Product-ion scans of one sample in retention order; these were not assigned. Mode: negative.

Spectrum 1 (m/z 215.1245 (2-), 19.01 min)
mass: [60.9285,122.8934,125.8724,126.8802,157.8626,166.9922,182.8594,194.9873]
y: [3,4,100,9,29,5,12,7]

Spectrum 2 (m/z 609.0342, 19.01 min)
mass: [57.0344,64.9135,65.0800,203.1983,216.0446,245.3065,278.8488,367.2325,382.0225,490.2292,591.4315,592.1796,609.0338]
y: [3,3,3,3,3,3,3,3,3,4,4,4,100]

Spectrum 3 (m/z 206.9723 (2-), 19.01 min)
mass: [75.0022,118.9922,125.8723,127.8695,157.8629,159.8594,162.8386,162.9823,163.8464,164.8950,174.8602,206.9719,219.2843]
y: [5,54,16,34,5,8,14,100,13,4,6,27,3]

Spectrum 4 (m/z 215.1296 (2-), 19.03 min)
mass: [60.5887,78.9181,122.8939,125.8725,126.8802,157.8626,166.9926,170.8705,182.8595,194.9888,215.1294,219.0543]
y: [3,4,3,100,8,34,5,4,22,9,5,6]

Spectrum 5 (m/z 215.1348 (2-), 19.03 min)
mass: [122.8934,125.8725,126.8801,157.8625,182.8594,194.9871]
y: [4,100,8,29,13,6]

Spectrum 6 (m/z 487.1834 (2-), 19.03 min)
mass: [60.6456,63.7253,73.0396,73.1490,85.0398,87.2010,91.9317,136.8577,156.2197,166.9370,217.5588,259.1064,432.8346,487.1853]
y: [9,8,55,7,7,8,7,7,7,7,47,100,7,52]

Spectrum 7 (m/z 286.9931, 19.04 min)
mass: [217.9976,236.9958,246.9986,266.9837,286.9926]
y: [2,6,5,11,100]

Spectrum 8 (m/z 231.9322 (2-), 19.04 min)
mass: [99.9249,100.9329,115.9199,116.9278,127.8696,129.9353,142.9435,143.9513,144.9233,175.9413,181.8973,186.9343,187.9416,218.6246]
y: [93,27,56,56,83,35,32,50,25,100,46,48,60,31]

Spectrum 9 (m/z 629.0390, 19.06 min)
mass: [60.9424,60.9456,73.8902,131.1414,246.7227,296.2107,308.9810,416.0270,481.0082,501.0183,589.0341,609.0321,629.0396]
y: [1,1,1,1,1,1,1,1,1,1,1,2,100]

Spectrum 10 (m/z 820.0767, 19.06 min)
mass: [219.0575,219.0825,254.8431,289.2371,322.3080,820.0770]
y: [35,20,13,10,11,100]

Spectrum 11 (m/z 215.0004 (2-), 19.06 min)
mass: [78.9177,122.8933,125.8724,126.8803,157.8624,159.0418,166.9923,182.8597,194.9882,219.0594]
y: [3,5,100,6,30,4,6,16,11,5]

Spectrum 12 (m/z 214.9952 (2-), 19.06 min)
mass: [60.9419,122.8933,125.8725,126.8803,157.8625,159.0422,166.9915,170.8698,182.8590,186.8975,194.9872,195.0058,197.1185,214.9935]
y: [5,6,100,7,30,3,6,4,16,3,10,4,3,15]

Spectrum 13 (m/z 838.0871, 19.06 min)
mass: [60.9411,127.8251,370.1215,702.1129,838.0839]
y: [44,25,23,44,100]

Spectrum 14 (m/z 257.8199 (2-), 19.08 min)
mass: [219.8455,221.8425]
y: [47,100]

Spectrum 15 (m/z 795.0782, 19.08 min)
mass: [57.9597,67.9492,103.8509,213.0145,218.9828,653.3481,795.0762]
y: [21,19,23,23,97,23,100]

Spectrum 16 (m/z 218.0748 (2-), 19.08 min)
mass: [127.8695,128.8778,159.8595,172.8676,174.9889,181.8971]
y: [100,8,29,3,4,9]

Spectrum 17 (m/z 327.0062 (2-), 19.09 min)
mass: [57.9107,60.5914,76.2267,134.0041,134.0147,138.7041,161.0367,164.6470,218.9888,222.1367,240.9889,286.9934,306.9992,327.0055]
y: [2,2,1,1,1,1,2,1,6,1,2,9,22,100]

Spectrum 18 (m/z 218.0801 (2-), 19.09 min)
mass: [127.8695,128.8780,159.8596,172.8674,174.9893,181.8969]
y: [100,7,27,4,3,6]

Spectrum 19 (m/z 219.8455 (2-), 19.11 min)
mass: [129.8667,143.8979,159.8933,160.8416,161.8562,166.8660,184.8764,201.8349,201.8805,202.8869,219.8455]
y: [2,1,1,2,1,1,1,2,1,2,100]

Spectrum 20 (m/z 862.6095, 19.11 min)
mass: [60.9439,70.0357,187.7956,213.0134,702.1497]
y: [100,45,45,46,93]

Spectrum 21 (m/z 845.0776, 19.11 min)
mass: [60.9421,341.2424,702.1753,703.2510,845.0741]
y: [99,42,66,32,100]

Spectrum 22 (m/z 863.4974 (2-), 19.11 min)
mass: [60.9375,60.9410,64.2554,153.4260,213.0133,301.7096,332.6136,435.0242,453.5757,702.3013,787.0101,805.6203]
y: [89,99,45,45,100,84,48,47,40,63,48,48]

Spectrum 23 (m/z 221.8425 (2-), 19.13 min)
mass: [161.8937,162.8386,176.8366,184.8757,186.8732,202.8872,203.8320,203.8758,204.8839,215.8923,219.8451,221.8425]
y: [1,3,1,1,1,1,1,1,1,3,1,100]

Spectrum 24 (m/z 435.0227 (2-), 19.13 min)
mass: [60.9439,152.9955,170.1913,174.9560,327.0064,347.0125,367.0186,395.0022,415.0173,435.0232]
y: [1,2,1,1,2,3,1,1,3,100]

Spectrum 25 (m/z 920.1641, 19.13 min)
mass: [187.8863,217.2525,329.3950,414.3610,818.5426,920.1696]
y: [13,100,19,16,13,29]

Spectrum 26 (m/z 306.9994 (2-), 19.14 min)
mass: [56.4555,58.1650,60.5928,96.9594,167.9124,214.9270,218.9489,218.9753,236.9951,238.9940,260.9334,266.9865,286.9926,306.9995]
y: [2,2,4,3,2,3,7,3,3,2,3,3,27,100]

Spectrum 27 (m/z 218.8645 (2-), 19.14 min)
mass: [61.9874,127.8691,128.8698,129.8666,158.8922,160.8414,170.9878,172.8829,174.9896,175.0371,198.9816,199.0000,201.8349,202.8859]
y: [40,40,27,50,34,36,26,26,100,38,57,34,48,20]

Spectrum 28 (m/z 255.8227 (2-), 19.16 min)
mass: [219.8455]
y: [100]

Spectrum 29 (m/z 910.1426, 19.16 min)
mass: [113.9869,275.1377,293.2774,642.9834,732.2520]
y: [83,90,94,96,100]

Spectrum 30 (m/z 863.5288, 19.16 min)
mass: [213.0143,215.2080,286.7801,341.1560,393.3769,465.2930,478.6674]
y: [13,100,7,8,7,8,7]

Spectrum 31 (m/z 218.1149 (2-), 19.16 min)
mass: [127.8695,128.8778,159.8595,172.8672,181.8972]
y: [100,7,29,5,7]

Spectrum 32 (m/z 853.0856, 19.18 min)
mass: [60.9421,91.0878,169.0373,204.2245,213.0147,266.9595,313.2953,639.8384,701.9275,853.0920]
y: [29,9,9,11,29,9,11,11,12,100]

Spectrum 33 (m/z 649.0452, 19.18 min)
mass: [60.9403,60.9432,213.0151,269.7279,327.0054,347.0123,367.0175,387.0237,435.0229,521.0266,580.0477,628.4168,629.0372,649.0459]
y: [1,2,4,1,1,3,2,2,19,1,2,1,4,100]

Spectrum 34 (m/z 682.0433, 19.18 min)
mass: [53.9915,60.9383,60.9417,125.1253,143.0106,213.0141,229.0089,239.0116,337.0312,367.0173,381.4633,453.0338,650.0550,682.0427]
y: [3,6,8,3,23,41,8,5,4,4,3,100,7,52]

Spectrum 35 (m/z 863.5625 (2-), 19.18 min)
mass: [60.9494,92.7175,187.9159,208.7532,213.0147,244.4830,248.6308,266.8947,301.7090,365.6772,710.8782,711.0192,870.1151]
y: [51,28,32,34,42,32,30,36,100,33,64,59,33]

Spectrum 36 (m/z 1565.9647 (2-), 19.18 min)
mass: [131.4583,193.2393,225.7861,711.0656,967.9739]
y: [31,30,26,100,32]

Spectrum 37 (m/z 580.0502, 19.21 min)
mass: [218.9701,347.0285,367.0361,491.0471,511.0431,540.0421,559.0393,560.0481,580.0500]
y: [2,1,8,1,1,1,2,2,100]

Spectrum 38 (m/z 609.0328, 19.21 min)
mass: [219.0580,219.0826,609.0331]
y: [8,8,100]

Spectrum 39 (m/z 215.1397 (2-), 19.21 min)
mass: [122.8934,125.8724,126.8802,157.8626,170.8697,182.8588,194.9867]
y: [4,100,6,30,4,8,6]

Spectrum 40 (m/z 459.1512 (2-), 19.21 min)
mass: [54.5060,60.7831,120.2052,215.7111,224.1373,245.0910,459.1514]
y: [5,13,6,52,4,100,27]

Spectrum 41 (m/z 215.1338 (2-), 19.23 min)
mass: [122.8933,125.8724,126.8803,157.8626,170.8698,182.8594,194.9869,219.0659]
y: [3,100,9,34,3,15,6,6]

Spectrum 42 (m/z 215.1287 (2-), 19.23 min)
mass: [122.8935,125.8725,126.8802,157.8626,166.9926,170.8711,182.8591,194.9875,197.1178,215.1288,219.2933]
y: [4,100,9,28,4,5,13,8,3,4,6]

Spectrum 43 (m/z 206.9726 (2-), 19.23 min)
mass: [75.0021,118.9922,125.8725,127.8695,157.8624,159.8597,162.8386,162.9824,163.8464,164.8949,174.8605,206.9718]
y: [6,52,18,33,5,7,13,100,14,4,6,29]

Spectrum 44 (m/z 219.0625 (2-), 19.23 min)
mass: [60.6441,61.9872,128.8697,129.8661,160.8416,174.9894,175.0371,184.8764,198.9816,198.9992,201.8350,201.8795,202.8873,217.5579]
y: [20,26,19,70,71,56,25,43,32,19,100,33,29,66]

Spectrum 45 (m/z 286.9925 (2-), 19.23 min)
mass: [60.6432,60.7157,60.8973,217.5487,218.9864,226.9931,236.9956,246.9997,266.9833,270.1741,286.9925,296.2211,301.7014,305.0033]
y: [3,2,2,15,3,2,5,3,11,2,100,2,3,3]

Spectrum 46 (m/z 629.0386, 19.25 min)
mass: [60.9438,177.8006,416.0261,436.7984,481.0030,501.0144,521.0214,541.0319,583.0641,609.0356,609.4235,629.0397]
y: [2,1,1,1,1,2,1,1,1,1,1,100]

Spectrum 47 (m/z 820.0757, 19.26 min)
mass: [112.9900,155.1569,213.0137,219.0527,219.0782,299.8406,300.1059,820.0765]
y: [11,11,12,21,40,12,13,100]

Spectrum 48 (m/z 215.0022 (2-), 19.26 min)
mass: [122.8933,125.8725,126.8803,157.8627,166.9921,170.8709,182.8593,186.8977,194.9876,219.0800]
y: [3,100,9,31,5,4,14,3,10,6]

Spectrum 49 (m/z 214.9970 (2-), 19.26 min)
mass: [78.9176,122.8933,125.8725,126.8803,157.8627,159.0417,166.9920,170.8701,182.8595,186.8975,194.9873,197.1193,214.9938,219.0600]
y: [3,6,100,9,33,4,5,4,12,5,9,3,15,5]

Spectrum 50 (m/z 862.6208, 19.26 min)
mass: [60.9373,60.9410,99.0926,136.9470,139.8601,208.0381,213.0134,301.7070,371.9396,407.1007,588.8653,701.6227]
y: [62,78,35,40,32,41,67,100,34,32,37,74]

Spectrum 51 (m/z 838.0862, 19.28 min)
mass: [60.9425,152.1900,635.3534,838.0865]
y: [75,26,37,100]

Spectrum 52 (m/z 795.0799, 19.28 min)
mass: [213.0144,218.0592,218.0843,230.9019,326.0674,795.0794]
y: [31,32,100,21,19,84]

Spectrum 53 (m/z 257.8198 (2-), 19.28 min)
mass: [219.8454,221.8425]
y: [48,100]

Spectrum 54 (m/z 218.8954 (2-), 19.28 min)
mass: [127.8692,128.8700,129.8664,158.8931,160.8416,170.9875,174.9900,175.0372,178.9930,198.9818,198.9995,201.8343,202.8865,215.5476]
y: [28,18,34,17,37,18,46,18,17,26,22,48,20,100]

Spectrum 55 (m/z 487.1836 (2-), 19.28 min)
mass: [50.4546,60.8074,73.0397,75.5740,85.5441,160.8815,166.4855,173.0570,203.0732,209.3307,215.5334,259.1072,426.9879,487.1834]
y: [8,23,79,10,8,9,9,11,8,9,100,97,10,49]

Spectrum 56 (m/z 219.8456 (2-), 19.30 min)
mass: [129.8665,159.8939,160.8415,161.8560,166.8663,184.8768,201.8349,201.8804,202.8870,219.8455]
y: [2,1,2,1,1,1,2,1,2,100]

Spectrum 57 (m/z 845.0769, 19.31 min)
mass: [60.9386,60.9418,148.1692,270.7543,376.2448,593.0929,618.1300,701.6840,779.5331,845.0738]
y: [64,35,28,31,34,32,37,65,40,100]

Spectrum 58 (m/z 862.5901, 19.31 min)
mass: [60.9865,146.1776,213.0146,216.9677,216.9951,307.7061,320.7561,444.2226,467.4226]
y: [23,24,42,100,82,25,25,25,26]

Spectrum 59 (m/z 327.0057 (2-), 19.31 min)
mass: [58.3619,60.6911,65.2760,131.0872,216.7276,232.3507,240.9886,286.9908,300.4088,301.6561,307.0003,327.0053]
y: [1,3,1,2,11,2,2,8,1,2,24,100]

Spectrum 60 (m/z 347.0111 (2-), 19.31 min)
mass: [60.6893,77.7471,83.1072,83.9386,144.2697,160.8403,216.7155,216.7407,239.0112,286.9929,301.6625,307.0026,327.0061,347.0114]
y: [5,2,2,2,2,2,14,3,2,3,4,10,26,100]

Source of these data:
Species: Danio rerio
Mass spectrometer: Thermo Q Exactive HF-X Orbitrap
Preparation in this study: Whole zebrafish (4 weeks) homogenized in MTBE/methanol/water; upper phase dried, reconstituted in IPA. Reversed-phase C18 UPLC, Q Exactive, positive/negative switching, data-dependent MS/MS; LipidSearch.
Method: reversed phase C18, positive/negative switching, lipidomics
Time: 4 weeks
Material: muscle
Genotype: wild type
Run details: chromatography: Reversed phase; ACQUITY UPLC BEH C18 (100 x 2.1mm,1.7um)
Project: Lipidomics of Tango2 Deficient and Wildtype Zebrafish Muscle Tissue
